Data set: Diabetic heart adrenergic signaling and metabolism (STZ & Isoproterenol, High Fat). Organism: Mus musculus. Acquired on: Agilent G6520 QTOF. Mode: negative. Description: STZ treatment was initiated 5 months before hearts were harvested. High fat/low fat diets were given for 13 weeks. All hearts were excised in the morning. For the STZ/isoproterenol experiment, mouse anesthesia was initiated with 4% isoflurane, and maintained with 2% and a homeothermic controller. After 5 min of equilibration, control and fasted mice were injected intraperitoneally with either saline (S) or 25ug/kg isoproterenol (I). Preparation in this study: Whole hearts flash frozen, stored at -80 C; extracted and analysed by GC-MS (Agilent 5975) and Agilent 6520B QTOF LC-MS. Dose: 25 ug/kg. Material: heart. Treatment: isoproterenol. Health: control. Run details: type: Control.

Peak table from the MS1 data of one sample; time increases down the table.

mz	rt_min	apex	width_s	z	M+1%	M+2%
857.333	5.78	1.2e3	24	1	60	-
217.020	5.78	8.9e2	42	-	-	-
239.065	5.80	2.5e3	59	-	-	-
343.108	5.80	1.7e3	22	-	-	-
488.117	5.80	1.6e3	31	-	-	-
959.943	5.80	1.3e3	247	-	-	-
368.346	5.81	1.5e3	46	-	-	-
254.064	5.81	1.4e3	31	-	-	-
810.479	5.81	1.0e3	60	1	65	-
835.506	5.81	8.4e2	36	-	-	-
464.137	5.83	3.8e3	30	-	-	-
751.430	5.83	3.0e3	43	-	-	-
466.136	5.83	1.9e3	36	-	-	-
838.523	5.83	1.6e3	91	-	-	-
718.216	5.83	1.2e3	28	-	-	-
900.496	5.83	1.2e3	9	-	-	-
800.513	5.83	9.5e2	30	-	-	-
720.443	5.85	1.6e3	44	-	-	-
188.126	5.85	1.1e3	6	-	-	-
900.483	5.85	9.8e2	15	-	-	-
749.416	5.85	9.4e2	43	-	-	-
289.043	5.86	2.3e3	32	-	-	-
625.237	5.86	2.0e3	28	-	-	-
846.584	5.86	1.3e3	31	-	-	-
502.090	5.86	9.3e2	12	-	-	-
208.058	5.86	8.6e2	31	-	-	-
442.112	5.86	8.4e2	22	-	-	-
647.219	5.88	2.0e3	27	-	-	-
762.526	5.88	1.1e3	18	-	-	-
131.059	5.88	1.0e3	7	-	-	-
862.520	5.88	1.0e3	20	-	-	-
222.085	5.90	1.9e3	16	-	-	-
752.434	5.90	1.5e3	45	-	-	-
217.019	5.90	1.1e3	25	-	-	-
733.459	5.90	1.0e3	33	-	-	-
349.103	5.90	9.5e2	13	-	-	-
649.218	5.90	8.3e2	26	-	-	-
892.550	5.91	4.1e3	52	-	-	-
719.441	5.91	3.4e3	43	-	-	-
262.117	5.91	1.2e3	37	-	-	-
802.533	5.91	1.1e3	43	-	-	-
487.122	5.91	1.1e3	31	-	-	-
490.230	5.91	9.8e2	33	-	-	-
197.066	5.91	9.6e2	9	-	-	-
734.457	5.91	8.2e2	30	-	-	-
750.426	5.91	8.2e2	9	-	-	-
760.469	5.93	4.1e3	46	-	-	-
391.271	5.93	8.8e2	74	-	-	-
906.556	5.95	2.5e3	32	1	63	-
180.049	5.95	1.9e3	38	-	-	-
227.190	5.95	1.6e3	49	-	-	-
657.556	5.95	9.4e2	20	-	-	-
834.500	5.98	1.5e3	51	-	-	-
217.018	5.98	1.2e3	12	-	-	-
271.091	5.98	1.2e3	7	-	-	-
125.015	5.98	1.1e3	9	-	-	-
198.062	6.00	2.6e3	54	-	-	-
1001.602	6.01	9.9e2	52	-	-	-
159.094	6.01	9.8e2	12	-	-	-
518.265	6.01	9.0e2	37	-	-	-
778.489	6.01	8.2e2	21	-	-	-
898.462	6.03	9.2e2	25	-	-	-
241.205	6.03	9.1e2	10	-	-	-
403.342	6.03	8.8e2	31	-	-	-
311.209	6.05	1.5e3	26	-	-	-
359.100	6.05	9.4e2	9	-	-	-
894.568	6.06	2.3e3	28	-	-	-
155.098	6.06	1.8e3	18	-	-	-
777.497	6.06	1.4e3	24	-	-	-
101.018	6.08	2.1e3	48	-	-	-
443.114	6.08	8.4e2	14	-	-	-
761.548	6.10	1.6e3	9	-	-	-
870.528	6.10	9.4e2	20	-	-	-
806.525	6.11	1.6e3	76	-	-	-
900.478	6.11	1.1e3	29	-	-	-
380.075	6.11	8.8e2	24	-	-	-
893.563	6.13	4.3e3	31	-	-	-
761.470	6.13	2.1e3	9	-	-	-
160.089	6.13	1.9e3	53	-	-	-
733.447	6.13	8.4e2	9	-	-	-
357.164	6.13	7.9e2	33	-	-	-
147.077	6.15	2.1e3	56	-	-	-
762.512	6.15	1.0e3	11	-	-	-
769.517	6.15	9.4e2	42	-	-	-
616.449	6.15	7.9e2	24	-	-	-
249.133	6.18	2.6e3	41	-	-	-
845.513	6.18	1.3e3	22	-	-	-
919.591	6.18	1.0e3	41	-	-	-
680.593	6.20	1.1e3	109	1	52	-
176.037	6.20	1.1e3	8	-	-	-
94.919	6.20	9.1e2	61	-	-	-
750.479	6.20	8.0e2	10	-	-	-
512.249	6.23	1.4e3	26	1	49	-
289.045	6.23	1.2e3	6	-	-	-
862.519	6.23	1.1e3	15	-	-	-
380.079	6.25	1.2e3	9	-	-	-
907.535	6.26	1.2e3	9	1	81	-
256.075	6.26	9.6e2	31	-	-	-
110.969	6.28	2.4e3	16	-	-	-
343.110	6.28	2.2e3	54	-	-	-
